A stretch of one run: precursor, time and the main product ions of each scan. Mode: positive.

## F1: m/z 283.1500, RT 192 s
112.089	28
121.027	26
149.093	23
153.058	29
161.099	37
163.072	24
193.127	24
209.111	29
214.130	25
223.134	28
228.879	28
230.061	25
236.142	25
237.178	28
248.122	36
263.036	27
264.080	39
283.151	100

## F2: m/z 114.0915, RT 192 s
113.061	19
114.092	100
114.114	26

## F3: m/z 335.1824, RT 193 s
113.066	18
127.074	15
150.061	15
152.060	17
168.098	14
227.128	17
237.025	14
241.077	17
241.108	15
252.119	14
283.154	19
291.057	15
292.711	19
319.147	29
319.189	14
323.172	16
325.065	17
335.181	100

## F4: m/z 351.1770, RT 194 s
100.047	18
111.086	26
137.059	21
157.073	25
195.092	18
213.109	22
225.049	25
225.129	19
237.074	22
239.093	23
251.124	18
258.086	21
267.079	19
276.168	18
277.138	19
303.979	19
314.146	23
351.180	100

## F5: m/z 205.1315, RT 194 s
100.879	6
109.066	6
117.071	6
123.041	13
143.107	5
161.087	7
175.083	9
178.092	5
178.120	22
179.122	8
184.073	22
189.084	7
196.124	4
203.109	10
205.130	100

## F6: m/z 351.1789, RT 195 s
114.097	23
146.064	23
149.069	22
170.053	22
221.113	26
221.155	21
233.160	22
235.172	21
257.067	26
259.069	23
263.133	26
267.093	22
332.122	26
333.145	23
333.200	30
334.755	23
335.225	36
351.180	100

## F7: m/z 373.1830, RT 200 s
95.049	21
125.068	15
128.057	17
135.103	15
161.095	17
168.110	20
217.080	17
241.118	17
244.136	15
251.162	18
282.060	18
301.146	15
311.146	17
335.232	21
345.116	16
361.689	18
371.219	23
373.185	100

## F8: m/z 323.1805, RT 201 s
111.067	27
133.067	25
139.074	25
158.154	28
159.119	29
161.096	38
163.111	24
180.099	34
183.062	28
183.105	27
183.134	39
189.109	28
204.949	27
235.134	30
289.143	29
289.181	50
307.154	28
323.181	100

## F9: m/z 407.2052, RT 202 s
123.080	21
142.094	21
161.095	21
183.104	22
185.090	25
193.092	22
212.066	24
218.150	27
219.092	21
235.174	24
237.111	24
261.111	27
283.101	23
290.100	21
319.142	21
326.697	27
371.207	28
407.211	100

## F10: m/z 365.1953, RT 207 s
99.069	19
117.069	15
123.076	16
130.049	18
164.075	17
177.006	17
178.016	15
184.072	51
208.108	19
225.121	17
231.111	16
244.166	20
310.169	19
320.217	17
349.199	41
350.195	18
355.094	16
365.194	100

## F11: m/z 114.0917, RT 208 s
83.015	24
114.092	100

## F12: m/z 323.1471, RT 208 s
136.079	7
159.031	9
163.118	7
181.051	7
183.104	7
199.124	7
200.097	8
207.124	7
212.083	9
223.134	7
224.105	8
228.094	9
230.168	7
279.124	9
280.156	9
293.089	7
306.201	7
323.148	100

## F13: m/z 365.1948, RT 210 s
95.055	22
104.107	22
109.053	20
110.070	20
130.052	21
167.069	28
171.119	21
180.107	27
183.107	22
185.134	24
187.114	23
195.044	27
249.193	22
299.158	24
349.158	24
349.199	26
363.180	35
365.191	100

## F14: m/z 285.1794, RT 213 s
99.091	56
101.071	78
121.100	50
123.116	42
129.064	100
130.048	42
147.075	43
156.140	50
157.098	44
160.110	42
179.031	43
183.099	43
187.120	43
189.084	61
203.080	43
211.139	46
240.113	43
245.043	64

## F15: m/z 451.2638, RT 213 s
121.100	14
149.064	16
225.165	14
233.090	14
233.147	15
244.132	13
247.157	16
263.133	15
267.144	14
277.144	13
299.099	13
399.243	13
421.114	15
435.267	16
449.145	13
449.178	14
449.227	19
451.264	100

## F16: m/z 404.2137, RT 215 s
152.067	58
166.133	67
183.063	58
225.108	61
229.105	60
231.134	82
233.163	100
239.148	60
245.070	61
247.135	58
299.171	95
321.148	67
328.098	63
351.150	67
353.187	63
385.189	79
385.220	77
387.242	75

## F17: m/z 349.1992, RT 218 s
95.051	24
97.065	36
108.051	23
113.059	34
125.056	24
141.096	21
150.074	31
157.080	27
166.058	21
183.104	25
189.091	21
192.085	25
211.170	21
278.143	22
333.189	28
347.141	23
347.182	30
349.200	100

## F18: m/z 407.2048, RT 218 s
107.084	12
123.078	14
139.149	14
151.037	13
151.110	13
165.046	13
169.124	12
185.074	13
203.046	12
233.119	25
251.129	15
264.123	12
287.092	12
362.696	15
363.178	12
373.197	13
405.186	20
407.203	100

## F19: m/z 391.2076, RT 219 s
105.070	20
125.096	23
151.040	19
165.092	21
181.052	19
190.104	22
201.082	28
210.032	24
228.118	25
293.133	20
319.124	20
333.168	28
338.206	22
368.136	21
373.196	26
389.153	23
389.253	45
391.210	100

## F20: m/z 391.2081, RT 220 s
99.083	19
109.093	17
119.125	21
124.054	16
181.102	19
187.079	16
204.081	18
217.045	16
245.140	28
249.093	17
281.050	21
300.100	27
311.121	19
333.170	20
373.198	27
389.191	20
389.197	22
389.251	100

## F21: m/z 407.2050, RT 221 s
101.061	10
127.109	11
160.118	10
163.115	10
167.072	12
169.095	11
169.126	12
173.091	13
179.074	10
182.125	10
183.072	15
247.110	11
251.125	28
288.152	10
293.125	10
387.215	15
405.187	18
407.205	100

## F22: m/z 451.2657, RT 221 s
99.043	28
123.051	26
141.087	41
162.016	24
171.106	36
201.053	30
207.153	25
235.122	36
245.153	34
246.140	30
251.120	33
263.133	25
339.207	28
349.245	29
391.202	34
393.190	37
449.255	100
451.268	94

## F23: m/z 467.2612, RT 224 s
105.070	29
139.050	29
152.126	30
215.066	29
237.015	30
245.133	46
253.104	31
297.155	30
305.164	36
316.060	31
351.171	28
365.193	47
370.201	31
448.200	37
448.236	41
465.239	59
465.283	45
467.262	100

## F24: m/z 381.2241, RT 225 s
97.061	37
109.103	40
115.077	48
165.128	39
181.053	41
182.052	37
196.055	37
223.097	83
267.088	40
271.113	39
277.173	40
349.702	39
350.105	43
357.183	43
362.179	41
362.236	61
379.165	69
379.204	100

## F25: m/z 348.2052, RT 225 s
95.088	70
111.077	62
153.090	66
159.073	68
162.018	64
184.072	64
189.135	70
194.161	64
199.008	100
211.133	72
219.139	62
230.116	62
249.114	72
256.115	77
275.082	62
311.215	96
331.181	77
333.225	74

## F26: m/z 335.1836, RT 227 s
125.097	24
133.051	27
138.080	25
147.122	46
151.096	25
167.070	39
169.087	30
189.089	54
221.127	30
223.092	27
249.152	33
255.007	32
258.152	24
279.210	25
281.126	35
301.110	27
317.181	33
335.181	100

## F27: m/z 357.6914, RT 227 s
83.086	24
86.058	19
133.053	21
138.061	20
139.048	21
162.021	56
167.074	23
171.116	22
179.049	53
181.058	26
184.073	100
275.132	24
321.110	22
322.205	20
323.180	24
342.214	20
342.689	20
356.134	19

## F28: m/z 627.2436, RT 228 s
93.068	13
121.047	15
143.112	13
177.059	15
191.070	22
209.080	100
263.093	18
337.401	13
339.148	17
351.214	19
369.130	14
383.207	13
384.203	15
507.275	14
510.726	16
558.214	17
625.301	13
627.245	17

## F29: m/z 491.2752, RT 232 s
130.047	43
140.069	26
161.136	53
165.092	49
177.035	40
179.145	43
195.042	100
217.149	26
232.057	29
257.172	26
267.200	32
303.174	29
365.204	30
475.245	45
482.705	29
489.237	51
489.248	57
491.270	92

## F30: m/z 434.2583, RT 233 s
107.049	49
109.107	39
135.118	62
138.020	100
163.116	48
179.155	40
183.134	44
195.115	40
197.152	45
217.141	50
235.134	40
263.124	69
281.141	68
309.190	60
322.070	63
327.192	42
432.249	46
434.256	87

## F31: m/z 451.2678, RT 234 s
121.105	15
155.110	15
159.084	16
217.110	16
217.131	17
223.102	15
227.125	19
241.139	15
242.121	19
249.140	16
251.126	25
293.157	15
335.192	26
431.226	49
433.261	16
449.222	35
449.254	34
451.266	100

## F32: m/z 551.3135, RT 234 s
95.048	16
191.074	16
199.113	15
207.139	21
209.078	16
221.125	18
237.157	18
245.167	15
261.112	22
284.171	17
391.191	15
437.212	18
457.871	16
473.951	16
533.305	28
533.345	16
549.297	47
551.316	100

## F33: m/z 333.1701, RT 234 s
111.084	67
149.062	90
162.023	69
167.065	100
199.117	80
239.133	88
251.157	65
252.173	65
269.173	88
276.075	65
277.168	63
278.184	67
299.200	88
317.167	69
317.199	63
321.138	63
331.150	78
331.190	73

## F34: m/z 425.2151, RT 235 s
99.030	25
137.050	25
163.085	27
169.103	22
209.127	25
215.110	20
233.071	25
239.090	22
245.144	24
246.165	20
268.063	20
282.170	25
357.255	20
372.740	33
393.277	22
423.070	22
423.228	27
425.216	100

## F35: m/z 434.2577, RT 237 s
95.084	60
107.089	64
130.075	70
155.103	60
167.043	60
167.074	91
170.120	60
173.124	96
197.142	62
217.144	100
247.138	62
263.120	62
264.191	66
275.146	64
301.128	77
399.307	75
417.250	79
434.264	79

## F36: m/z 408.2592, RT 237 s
123.042	100
143.105	58
171.103	58
183.099	88
191.107	90
193.089	64
203.134	78
227.145	64
231.096	60
245.143	100
254.115	62
278.167	74
294.041	60
299.179	60
305.126	66
373.222	92
375.234	60
391.218	60

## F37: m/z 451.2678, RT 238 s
95.059	19
119.088	22
137.059	20
155.093	19
165.087	19
171.119	20
190.063	20
261.115	19
279.161	19
313.109	20
335.187	26
371.142	20
393.222	22
433.234	22
443.736	22
449.172	24
449.257	79
451.268	100

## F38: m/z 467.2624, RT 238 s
123.043	28
141.096	21
195.101	21
207.100	28
243.082	21
249.149	35
251.125	52
265.140	21
283.087	20
294.164	20
358.141	20
367.067	22
372.221	21
394.712	21
423.246	21
430.269	24
465.256	40
467.262	100

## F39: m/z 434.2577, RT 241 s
137.129	70
138.042	66
141.094	80
167.066	75
187.147	66
199.146	66
202.085	66
207.093	70
209.072	70
259.181	75
279.197	75
314.096	70
319.156	75
351.165	93
400.133	77
418.205	73
432.242	100
434.259	91

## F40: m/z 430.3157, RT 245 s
135.080	40
155.070	77
158.068	51
162.151	38
196.064	38
205.103	38
209.116	38
217.107	65
227.126	48
235.128	38
237.078	46
245.137	53
277.195	42
393.266	51
395.242	40
403.385	63
413.216	69
430.313	100

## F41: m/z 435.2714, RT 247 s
95.063	17
97.089	16
133.104	16
213.112	47
225.081	16
227.128	33
228.130	24
235.103	20
237.111	16
245.137	19
246.140	22
335.182	17
341.194	19
401.218	52
402.225	17
433.219	35
433.246	27
435.274	100

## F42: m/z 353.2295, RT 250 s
95.084	10
121.126	12
149.098	10
173.123	11
183.099	12
183.174	9
208.161	12
221.110	9
265.133	11
271.067	11
272.167	12
278.725	15
291.145	11
302.200	14
315.170	10
317.164	12
351.219	17
353.231	100

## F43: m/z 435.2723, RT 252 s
147.077	15
155.068	32
167.080	19
171.100	19
199.073	15
227.021	15
233.083	15
271.150	21
281.160	17
322.123	17
347.695	16
374.271	16
375.119	15
407.117	16
417.252	49
418.234	17
433.255	27
435.272	100

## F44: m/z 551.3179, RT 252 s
153.093	47
157.086	26
163.075	26
184.072	37
189.103	30
211.130	26
307.188	41
313.077	27
338.118	25
351.247	27
375.663	31
435.233	43
501.292	26
515.273	25
534.308	28
549.262	50
549.311	48
551.317	100

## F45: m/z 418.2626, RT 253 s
95.085	44
105.056	32
105.074	37
122.027	79
123.081	33
124.024	44
133.101	61
161.131	53
175.097	33
179.145	100
197.155	96
211.092	35
222.091	33
272.068	52
279.236	52
288.087	33
379.660	33
416.251	72

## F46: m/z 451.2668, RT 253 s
107.084	16
137.061	17
165.089	14
175.169	14
205.103	14
209.112	14
226.127	14
235.201	17
241.141	14
249.107	16
257.228	22
293.170	17
431.240	21
433.266	24
449.250	53
449.290	23
449.741	15
451.265	100

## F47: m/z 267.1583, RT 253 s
109.103	24
127.082	26
143.107	23
155.107	22
176.151	19
179.065	22
191.109	10
195.089	19
216.995	33
221.089	23
226.079	28
231.138	19
233.128	27
236.127	19
249.105	34
249.148	21
251.208	17
267.155	100

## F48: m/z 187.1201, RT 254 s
109.098	16
169.126	8
187.120	100

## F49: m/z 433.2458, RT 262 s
125.096	24
153.122	19
171.100	18
189.114	35
190.117	23
227.130	100
231.159	20
243.106	17
245.135	69
249.148	17
295.247	17
397.215	21
409.188	21
415.235	83
416.245	30
417.317	16
431.201	18
431.241	19

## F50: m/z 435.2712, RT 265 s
95.051	28
95.070	31
163.115	29
167.040	30
167.068	33
229.135	31
247.097	41
295.181	30
311.162	29
327.217	32
359.158	31
397.219	30
419.239	30
419.272	57
419.308	30
433.230	46
433.259	100
435.269	90

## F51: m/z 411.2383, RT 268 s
83.051	31
85.032	36
107.090	40
125.098	26
128.115	24
135.079	25
155.105	24
165.128	24
192.135	26
221.116	28
231.135	25
249.114	30
370.122	34
373.201	40
392.164	25
393.255	33
409.218	57
411.236	100

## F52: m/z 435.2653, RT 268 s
125.096	22
153.046	25
184.070	23
184.103	23
187.111	22
195.075	21
211.110	40
216.123	37
249.142	30
291.196	22
295.223	32
322.169	21
401.211	26
415.295	34
421.289	23
433.215	59
433.258	40
435.267	100

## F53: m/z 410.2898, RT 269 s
99.081	12
101.055	6
117.054	6
129.122	7
133.102	7
135.089	7
143.106	11
177.092	7
179.146	6
203.188	6
208.100	6
230.159	7
231.143	7
249.185	10
273.260	7
362.299	7
395.215	6
410.291	100

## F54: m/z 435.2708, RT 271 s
145.098	8
147.113	7
163.158	9
179.063	8
214.118	7
227.125	7
228.208	7
231.126	8
274.178	7
279.124	10
307.175	10
310.173	8
319.184	9
331.080	10
371.191	9
377.224	7
433.255	27
435.274	100

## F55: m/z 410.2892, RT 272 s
88.082	16
107.088	16
157.085	14
159.109	22
165.097	17
181.035	17
183.042	15
209.115	16
212.980	15
239.117	17
249.186	14
291.185	14
293.211	17
296.141	18
305.194	18
387.202	17
408.218	17
410.285	100

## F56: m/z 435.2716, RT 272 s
93.073	12
107.047	11
149.049	11
207.101	10
277.117	12
282.199	15
293.017	10
321.076	10
321.137	11
334.277	11
347.131	13
354.197	10
358.211	11
400.241	10
417.268	10
433.217	10
433.262	14
435.274	100

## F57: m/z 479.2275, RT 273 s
109.103	48
127.073	56
162.109	63
163.085	67
171.064	56
189.064	60
251.167	57
278.143	60
351.190	48
355.116	46
380.150	46
423.237	52
442.134	57
459.245	70
477.218	46
477.244	57
477.286	46
479.229	100

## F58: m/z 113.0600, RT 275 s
90.945	8
113.059	100

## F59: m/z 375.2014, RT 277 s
85.027	7
113.059	100
114.065	17
114.088	6
229.144	9
230.037	7
233.069	8
235.094	5
240.236	7
270.219	5
305.111	9
311.194	6
314.162	7
336.132	11
350.247	9
359.037	8
373.207	9
373.308	6

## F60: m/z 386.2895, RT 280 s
85.031	10
95.088	7
107.084	4
109.097	4
123.115	9
124.085	5
137.066	4
139.076	4
162.114	4
163.138	4
182.094	4
190.150	5
234.117	5
254.206	4
281.116	4
289.085	5
339.187	4
386.289	100

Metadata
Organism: Homo sapiens
Acquired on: maXis
Material: skin swab, armpit
Clinical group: healthy
Time: Week 8
Method: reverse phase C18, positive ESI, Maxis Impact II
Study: Lululemon clothes study
Repository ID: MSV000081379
